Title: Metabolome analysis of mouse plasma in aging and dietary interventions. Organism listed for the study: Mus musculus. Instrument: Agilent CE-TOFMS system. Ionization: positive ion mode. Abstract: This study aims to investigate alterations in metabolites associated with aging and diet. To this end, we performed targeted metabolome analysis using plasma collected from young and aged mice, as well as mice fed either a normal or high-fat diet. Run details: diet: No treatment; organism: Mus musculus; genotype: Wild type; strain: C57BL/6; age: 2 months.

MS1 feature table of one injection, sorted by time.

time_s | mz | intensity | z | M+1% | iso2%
9 | 66.493 | 5.4e3 | - | - | -
9 | 67.162 | 3.3e3 | - | - | -
11 | 66.024 | 8.9e3 | - | - | -
11 | 67.190 | 3.1e3 | - | - | -
11 | 153.031 | 5.6e3 | - | - | -
11 | 66.813 | 3.8e3 | - | - | -
11 | 66.917 | 3.3e3 | - | - | -
13 | 107.072 | 4.1e3 | - | - | -
13 | 65.986 | 9.1e3 | - | - | -
13 | 135.002 | 3.8e3 | - | - | -
15 | 425.213 | 6.6e3 | - | - | -
16 | 64.016 | 3.3e3 | - | - | -
17 | 67.002 | 3.1e3 | - | - | -
19 | 67.257 | 2.9e3 | - | - | -
20 | 66.181 | 1.3e4 | - | - | -
21 | 297.245 | 2.8e3 | - | - | -
23 | 66.822 | 4.0e3 | - | - | -
23 | 97.171 | 6.0e3 | - | - | -
23 | 83.149 | 3.1e3 | - | - | -
25 | 134.997 | 3.7e3 | - | - | -
25 | 297.239 | 2.8e3 | - | - | -
28 | 66.408 | 6.0e3 | - | - | -
28 | 107.069 | 4.1e3 | - | - | -
29 | 66.230 | 8.6e3 | - | - | -
31 | 66.625 | 4.5e3 | - | - | -
31 | 83.149 | 2.7e3 | - | - | -
32 | 162.995 | 2.9e3 | - | - | -
33 | 66.277 | 7.3e3 | - | - | -
35 | 116.986 | 3.3e3 | - | - | -
35 | 66.596 | 4.6e3 | - | - | -
35 | 135.002 | 3.6e3 | - | - | -
37 | 64.980 | 2.7e3 | - | - | -
39 | 425.219 | 6.5e3 | - | - | -
39 | 66.841 | 3.5e3 | - | - | -
40 | 66.230 | 8.2e3 | - | - | -
41 | 66.182 | 1.3e4 | - | - | -
42 | 165.002 | 3.0e3 | - | - | -
43 | 66.969 | 3.1e3 | - | - | -
43 | 297.245 | 2.8e3 | - | - | -
44 | 68.071 | 2.7e3 | - | - | -
45 | 66.983 | 3.2e3 | - | - | -
46 | 66.662 | 4.4e3 | - | - | -
47 | 65.869 | 1.1e4 | - | - | -
47 | 68.997 | 5.0e3 | - | - | -
50 | 162.995 | 3.0e3 | - | - | -
50 | 182.033 | 2.7e3 | - | - | -
51 | 67.011 | 3.2e3 | - | - | -
51 | 134.997 | 3.8e3 | - | - | -
52 | 66.253 | 7.6e3 | - | - | -
52 | 425.220 | 6.8e3 | - | - | -
53 | 66.160 | 1.3e4 | - | - | -
55 | 66.230 | 8.1e3 | - | - | -
55 | 107.069 | 3.6e3 | - | - | -
55 | 66.549 | 5.0e3 | - | - | -
55 | 93.053 | 3.3e3 | - | - | -
56 | 65.921 | 1.0e4 | - | - | -
56 | 66.390 | 5.8e3 | - | - | -
56 | 66.587 | 4.7e3 | - | - | -
56 | 67.219 | 3.1e3 | - | - | -
57 | 66.964 | 3.2e3 | - | - | -
57 | 69.000 | 4.9e3 | - | - | -
58 | 64.980 | 2.8e3 | - | - | -
59 | 134.997 | 3.9e3 | - | - | -
59 | 68.997 | 5.5e3 | - | - | -
61 | 66.709 | 4.2e3 | - | - | -
61 | 68.023 | 4.0e3 | - | - | -
61 | 66.761 | 3.9e3 | - | - | -
61 | 66.235 | 8.0e3 | - | - | -
62 | 162.996 | 3.0e3 | - | - | -
63 | 135.002 | 3.2e3 | - | - | -
63 | 385.291 | 2.7e3 | - | - | -
65 | 83.149 | 2.8e3 | - | - | -
66 | 107.069 | 4.1e3 | - | - | -
67 | 117.010 | 2.8e3 | - | - | -
67 | 66.324 | 6.7e3 | - | - | -
67 | 67.257 | 2.7e3 | - | - | -
68 | 162.991 | 3.1e3 | - | - | -
69 | 425.213 | 6.7e3 | 1 | 28 | -
71 | 68.017 | 4.4e3 | - | - | -
71 | 107.072 | 4.2e3 | - | - | -
71 | 66.818 | 3.7e3 | - | - | -
73 | 66.230 | 8.0e3 | - | - | -
74 | 65.780 | 1.3e4 | - | - | -
74 | 66.870 | 3.6e3 | - | - | -
75 | 66.436 | 5.7e3 | - | - | -
76 | 66.253 | 7.9e3 | - | - | -
76 | 93.049 | 3.6e3 | - | - | -
77 | 107.069 | 3.9e3 | - | - | -
77 | 297.239 | 2.9e3 | - | - | -
77 | 68.020 | 4.4e3 | - | - | -
79 | 457.353 | 3.2e3 | - | - | -
79 | 66.277 | 7.2e3 | - | - | -
80 | 67.218 | 3.1e3 | - | - | -
80 | 267.228 | 2.6e3 | - | - | -
81 | 66.000 | 8.8e3 | - | - | -
83 | 93.053 | 3.3e3 | - | - | -
84 | 67.285 | 2.7e3 | - | - | -
86 | 97.172 | 6.5e3 | - | - | -
86 | 297.245 | 2.7e3 | - | - | -
88 | 425.219 | 7.0e3 | - | - | -
88 | 68.999 | 5.7e3 | - | - | -
89 | 67.257 | 2.8e3 | - | - | -
90 | 55.037 | 1.1e4 | - | - | -
91 | 67.025 | 3.2e3 | - | - | -
91 | 66.422 | 5.8e3 | - | - | -
91 | 66.775 | 3.8e3 | - | - | -
91 | 67.299 | 2.8e3 | - | - | -
94 | 297.239 | 2.7e3 | - | - | -
97 | 66.024 | 9.1e3 | - | - | -
97 | 67.389 | 2.6e3 | - | - | -
97 | 107.069 | 4.0e3 | - | - | -
99 | 134.997 | 3.9e3 | - | - | -
99 | 93.049 | 3.6e3 | - | - | -
99 | 66.955 | 3.3e3 | - | - | -
101 | 66.160 | 1.3e4 | - | - | -
101 | 107.072 | 3.9e3 | - | - | -
103 | 66.681 | 4.4e3 | - | - | -
103 | 162.995 | 3.0e3 | - | - | -
103 | 64.975 | 2.7e3 | - | - | -
105 | 165.059 | 3.5e3 | - | - | -
105 | 116.986 | 4.1e3 | - | - | -
107 | 165.003 | 2.9e3 | - | - | -
107 | 67.266 | 2.7e3 | - | - | -
108 | 66.441 | 5.7e3 | - | - | -
109 | 66.230 | 8.3e3 | - | - | -
111 | 64.975 | 2.7e3 | - | - | -
111 | 66.418 | 5.9e3 | - | - | -
111 | 66.823 | 3.6e3 | - | - | -
111 | 83.149 | 2.8e3 | - | - | -
112 | 66.024 | 8.9e3 | - | - | -
112 | 425.220 | 6.5e3 | - | - | -
113 | 66.615 | 4.8e3 | - | - | -
113 | 66.390 | 6.0e3 | - | - | -
114 | 66.775 | 3.8e3 | - | - | -
115 | 55.037 | 1.1e4 | - | - | -
115 | 66.540 | 4.9e3 | - | - | -
117 | 134.997 | 4.1e3 | - | - | -
119 | 67.276 | 2.7e3 | - | - | -
120 | 425.213 | 6.1e3 | - | - | -
121 | 66.230 | 8.6e3 | - | - | -
121 | 68.023 | 4.1e3 | - | - | -
126 | 425.220 | 6.6e3 | - | - | -
127 | 66.028 | 8.6e3 | - | - | -
129 | 66.799 | 3.9e3 | - | - | -
129 | 67.025 | 3.4e3 | - | - | -
130 | 153.031 | 6.5e3 | - | - | -
130 | 93.053 | 3.8e3 | - | - | -
131 | 55.037 | 1.1e4 | - | - | -
131 | 68.021 | 4.2e3 | - | - | -
132 | 83.149 | 3.1e3 | - | - | -
133 | 107.069 | 3.9e3 | - | - | -
133 | 66.408 | 5.9e3 | - | - | -
135 | 165.003 | 3.0e3 | - | - | -
135 | 84.962 | 2.7e3 | - | - | -
136 | 68.998 | 6.0e3 | - | - | -
136 | 117.010 | 3.4e3 | - | - | -
137 | 64.018 | 4.0e3 | - | - | -
137 | 165.059 | 3.6e3 | - | - | -
137 | 73.064 | 6.3e3 | - | - | -
137 | 93.053 | 3.4e3 | - | - | -
139 | 68.018 | 4.3e3 | - | - | -
139 | 66.521 | 5.1e3 | - | - | -
139 | 162.991 | 3.4e3 | - | - | -
140 | 134.997 | 3.8e3 | - | - | -
140 | 66.954 | 3.5e3 | - | - | -
142 | 65.986 | 9.2e3 | - | - | -
143 | 93.049 | 3.5e3 | - | - | -
147 | 165.063 | 3.3e3 | - | - | -
150 | 182.033 | 3.3e3 | - | - | -
151 | 66.662 | 4.2e3 | - | - | -
152 | 425.219 | 6.7e3 | - | - | -
152 | 66.700 | 4.2e3 | - | - | -
153 | 66.352 | 6.5e3 | - | - | -
153 | 162.995 | 3.2e3 | - | - | -
154 | 67.200 | 3.1e3 | - | - | -
155 | 66.262 | 8.3e3 | - | - | -
155 | 107.069 | 4.2e3 | - | - | -
156 | 66.160 | 1.3e4 | - | - | -
157 | 83.149 | 2.9e3 | - | - | -
158 | 68.023 | 4.2e3 | - | - | -
159 | 66.182 | 1.3e4 | - | - | -
159 | 66.347 | 6.5e3 | - | - | -
159 | 97.216 | 2.7e3 | - | - | -
159 | 66.230 | 8.6e3 | - | - | -
159 | 165.003 | 2.9e3 | - | - | -
160 | 162.991 | 3.9e3 | - | - | -
162 | 66.870 | 3.4e3 | - | - | -
164 | 65.865 | 1.1e4 | - | - | -
165 | 297.245 | 2.7e3 | - | - | -
165 | 66.752 | 3.8e3 | - | - | -
165 | 413.324 | 3.8e3 | - | - | -
166 | 107.073 | 3.7e3 | - | - | -
166 | 165.059 | 3.5e3 | - | - | -
167 | 66.361 | 6.4e3 | - | - | -
167 | 66.780 | 4.1e3 | - | - | -
167 | 97.202 | 2.7e3 | - | - | -
169 | 425.220 | 6.7e3 | - | - | -
169 | 68.015 | 4.0e3 | - | - | -
170 | 67.228 | 2.8e3 | - | - | -
171 | 55.037 | 1.1e4 | - | - | -
171 | 151.090 | 4.4e3 | - | - | -
171 | 107.069 | 3.8e3 | - | - | -
171 | 66.841 | 3.6e3 | - | - | -
171 | 66.253 | 8.1e3 | - | - | -
172 | 68.021 | 4.2e3 | - | - | -
175 | 425.213 | 7.0e3 | - | - | -
177 | 297.239 | 2.9e3 | 1 | 22 | -
179 | 93.049 | 3.4e3 | - | - | -
179 | 162.996 | 3.0e3 | - | - | -
179 | 67.257 | 2.7e3 | - | - | -
179 | 66.559 | 4.9e3 | - | - | -
179 | 66.747 | 4.0e3 | - | - | -
179 | 182.033 | 3.2e3 | - | - | -
180 | 164.984 | 2.7e3 | - | - | -
183 | 66.879 | 3.6e3 | - | - | -
183 | 66.362 | 6.3e3 | - | - | -
185 | 165.063 | 3.7e3 | - | - | -
185 | 165.003 | 2.9e3 | - | - | -
185 | 385.291 | 2.7e3 | - | - | -
186 | 297.246 | 2.7e3 | - | - | -
189 | 68.020 | 4.1e3 | - | - | -
190 | 66.498 | 5.2e3 | - | - | -
190 | 66.945 | 3.2e3 | - | - | -
191 | 65.855 | 1.1e4 | - | - | -
191 | 66.253 | 7.9e3 | - | - | -
191 | 165.059 | 3.7e3 | - | - | -
192 | 325.271 | 3.9e3 | 1 | 20 | -
194 | 67.138 | 4.2e3 | - | - | -
195 | 65.874 | 1.1e4 | - | - | -
195 | 162.990 | 3.6e3 | - | - | -
195 | 93.049 | 3.4e3 | - | - | -
195 | 117.010 | 2.6e3 | - | - | -
197 | 93.053 | 3.5e3 | - | - | -
198 | 67.002 | 3.1e3 | - | - | -
201 | 66.775 | 3.9e3 | - | - | -
201 | 457.353 | 3.1e3 | - | - | -
202 | 55.037 | 1.1e4 | - | - | -
203 | 97.171 | 9.9e3 | - | - | -
204 | 425.213 | 6.7e3 | - | - | -
205 | 116.986 | 4.3e3 | - | - | -
205 | 165.063 | 3.8e3 | - | - | -
205 | 66.230 | 8.4e3 | - | - | -
205 | 66.418 | 5.7e3 | - | - | -
205 | 162.995 | 3.3e3 | - | - | -
207 | 66.181 | 1.3e4 | - | - | -
207 | 66.281 | 7.1e3 | - | - | -
209 | 107.072 | 4.0e3 | - | - | -
209 | 151.089 | 3.9e3 | - | - | -
209 | 83.149 | 2.9e3 | - | - | -
210 | 267.228 | 2.7e3 | - | - | -
211 | 117.010 | 2.7e3 | - | - | -
211 | 66.502 | 5.2e3 | - | - | -
211 | 68.023 | 3.8e3 | - | - | -
212 | 425.220 | 6.8e3 | - | - | -
212 | 66.992 | 3.2e3 | - | - | -
212 | 67.275 | 2.8e3 | - | - | -
213 | 66.253 | 8.0e3 | - | - | -
213 | 93.049 | 3.4e3 | - | - | -
213 | 51.105 | 2.6e3 | - | - | -
214 | 66.277 | 7.0e3 | - | - | -
215 | 66.540 | 5.0e3 | - | - | -
216 | 93.053 | 3.1e3 | - | - | -
217 | 134.997 | 4.5e3 | - | - | -
217 | 165.059 | 3.3e3 | - | - | -
218 | 66.667 | 4.4e3 | - | - | -
219 | 65.968 | 9.1e3 | - | - | -
219 | 297.239 | 2.8e3 | 1 | 24 | -
220 | 65.996 | 9.0e3 | - | - | -
220 | 107.069 | 3.7e3 | - | - | -
221 | 66.024 | 8.7e3 | - | - | -
221 | 165.063 | 4.1e3 | - | - | -
224 | 162.990 | 3.9e3 | - | - | -
224 | 165.003 | 2.7e3 | - | - | -
225 | 165.059 | 3.7e3 | - | - | -
225 | 162.996 | 3.2e3 | - | - | -
225 | 66.253 | 7.7e3 | - | - | -
227 | 55.037 | 1.1e4 | - | - | -
227 | 67.021 | 3.3e3 | - | - | -
231 | 68.020 | 4.2e3 | - | - | -
231 | 425.213 | 7.2e3 | - | - | -
232 | 182.033 | 3.2e3 | - | - | -
232 | 164.984 | 2.8e3 | - | - | -
233 | 66.611 | 4.5e3 | - | - | -
233 | 116.986 | 4.3e3 | - | - | -
235 | 93.053 | 3.1e3 | - | - | -
236 | 66.160 | 1.3e4 | - | - | -
237 | 66.945 | 3.3e3 | - | - | -
237 | 67.257 | 3.0e3 | - | - | -
237 | 162.995 | 2.9e3 | - | - | -
239 | 68.019 | 4.0e3 | - | - | -
239 | 165.059 | 3.5e3 | - | - | -
239 | 66.559 | 5.0e3 | - | - | -
241 | 66.230 | 8.1e3 | - | - | -
243 | 116.986 | 4.2e3 | - | - | -
243 | 93.053 | 3.4e3 | - | - | -
243 | 165.003 | 2.7e3 | - | - | -
244 | 165.063 | 3.6e3 | - | - | -
246 | 68.016 | 4.1e3 | - | - | -
247 | 116.997 | 4.4e3 | - | - | -
247 | 165.059 | 3.5e3 | - | - | -
248 | 66.366 | 6.4e3 | - | - | -
249 | 425.220 | 6.9e3 | - | - | -
249 | 297.239 | 2.7e3 | - | - | -
252 | 66.024 | 8.8e3 | - | - | -
253 | 487.367 | 3.0e3 | - | - | -
253 | 66.253 | 7.4e3 | - | - | -
254 | 125.039 | 3.1e3 | - | - | -
256 | 165.063 | 3.8e3 | - | - | -
257 | 55.037 | 1.2e4 | - | - | -
257 | 66.521 | 5.1e3 | - | - | -
258 | 369.295 | 4.4e3 | - | - | -
259 | 66.418 | 5.8e3 | - | - | -
259 | 66.028 | 8.9e3 | - | - | -
259 | 66.851 | 3.5e3 | - | - | -
260 | 64.984 | 2.8e3 | - | - | -
261 | 164.984 | 2.8e3 | - | - | -
261 | 83.149 | 2.8e3 | - | - | -
265 | 67.351 | 2.7e3 | - | - | -
265 | 425.220 | 6.5e3 | - | - | -
267 | 66.276 | 7.8e3 | - | - | -
267 | 64.020 | 3.6e3 | - | - | -
267 | 162.995 | 3.4e3 | - | - | -
268 | 68.019 | 4.0e3 | - | - | -
269 | 165.059 | 3.7e3 | - | - | -
269 | 151.095 | 3.9e3 | - | - | -
271 | 66.954 | 3.2e3 | - | - | -
271 | 369.295 | 4.1e3 | - | - | -
271 | 67.200 | 3.1e3 | - | - | -
272 | 151.089 | 3.8e3 | - | - | -
275 | 66.230 | 8.8e3 | - | - | -
275 | 93.049 | 3.6e3 | - | - | -
275 | 107.069 | 4.0e3 | - | - | -
275 | 64.019 | 3.4e3 | - | - | -
276 | 116.986 | 4.0e3 | - | - | -
276 | 165.063 | 3.9e3 | - | - | -
276 | 87.080 | 2.8e3 | - | - | -
277 | 75.079 | 6.1e3 | - | - | -
279 | 425.213 | 6.5e3 | - | - | -
279 | 68.017 | 3.8e3 | - | - | -
279 | 67.002 | 3.1e3 | - | - | -
279 | 65.996 | 9.1e3 | - | - | -
279 | 68.023 | 3.8e3 | - | - | -
280 | 107.072 | 3.7e3 | - | - | -
280 | 64.016 | 3.4e3 | - | - | -
281 | 182.033 | 3.3e3 | - | - | -
281 | 162.995 | 3.0e3 | - | - | -
281 | 66.761 | 4.1e3 | - | - | -
281 | 165.063 | 3.7e3 | - | - | -
281 | 93.053 | 3.5e3 | - | - | -
283 | 66.681 | 4.1e3 | - | - | -
283 | 64.984 | 2.8e3 | - | - | -
283 | 107.069 | 3.9e3 | - | - | -
283 | 83.149 | 2.7e3 | - | - | -
284 | 67.025 | 3.4e3 | - | - | -
285 | 66.456 | 5.5e3 | - | - | -
285 | 151.089 | 4.2e3 | - | - | -
286 | 67.209 | 3.1e3 | - | - | -
287 | 425.220 | 6.9e3 | - | - | -
287 | 107.072 | 4.1e3 | - | - | -
287 | 66.959 | 3.2e3 | - | - | -
288 | 66.160 | 1.3e4 | - | - | -
288 | 66.305 | 6.8e3 | - | - | -
289 | 66.992 | 3.1e3 | - | - | -
291 | 116.997 | 4.1e3 | - | - | -
291 | 165.059 | 3.7e3 | - | - | -
291 | 66.521 | 5.2e3 | - | - | -
293 | 64.017 | 3.4e3 | - | - | -
293 | 67.228 | 3.0e3 | - | - | -
296 | 66.681 | 4.3e3 | - | - | -
296 | 66.803 | 3.7e3 | - | - | -
297 | 66.024 | 8.4e3 | - | - | -
297 | 425.220 | 6.3e3 | - | - | -
297 | 487.359 | 3.1e3 | - | - | -
298 | 107.069 | 4.3e3 | - | - | -
298 | 67.219 | 2.9e3 | - | - | -
299 | 116.997 | 4.4e3 | - | - | -
300 | 377.330 | 3.6e3 | - | - | -
301 | 165.059 | 3.6e3 | - | - | -
301 | 162.991 | 3.2e3 | - | - | -
301 | 297.239 | 2.8e3 | - | - | -
301 | 67.328 | 2.7e3 | - | - | -
303 | 165.063 | 3.7e3 | - | - | -
304 | 107.069 | 4.0e3 | - | - | -
304 | 385.291 | 2.7e3 | - | - | -
305 | 116.986 | 3.9e3 | - | - | -
305 | 162.996 | 3.3e3 | - | - | -
307 | 65.902 | 1.0e4 | - | - | -
307 | 425.213 | 6.8e3 | - | - | -
307 | 87.080 | 2.8e3 | - | - | -
307 | 66.493 | 5.4e3 | - | - | -
308 | 66.024 | 8.6e3 | - | - | -
308 | 107.073 | 3.8e3 | - | - | -
308 | 135.027 | 2.8e3 | - | - | -
309 | 153.031 | 6.8e3 | - | - | -
309 | 65.846 | 1.1e4 | - | - | -
309 | 64.019 | 3.4e3 | - | - | -
311 | 68.023 | 3.8e3 | - | - | -
311 | 66.181 | 1.3e4 | - | - | -
311 | 83.149 | 2.7e3 | - | - | -
312 | 93.053 | 3.0e3 | - | - | -
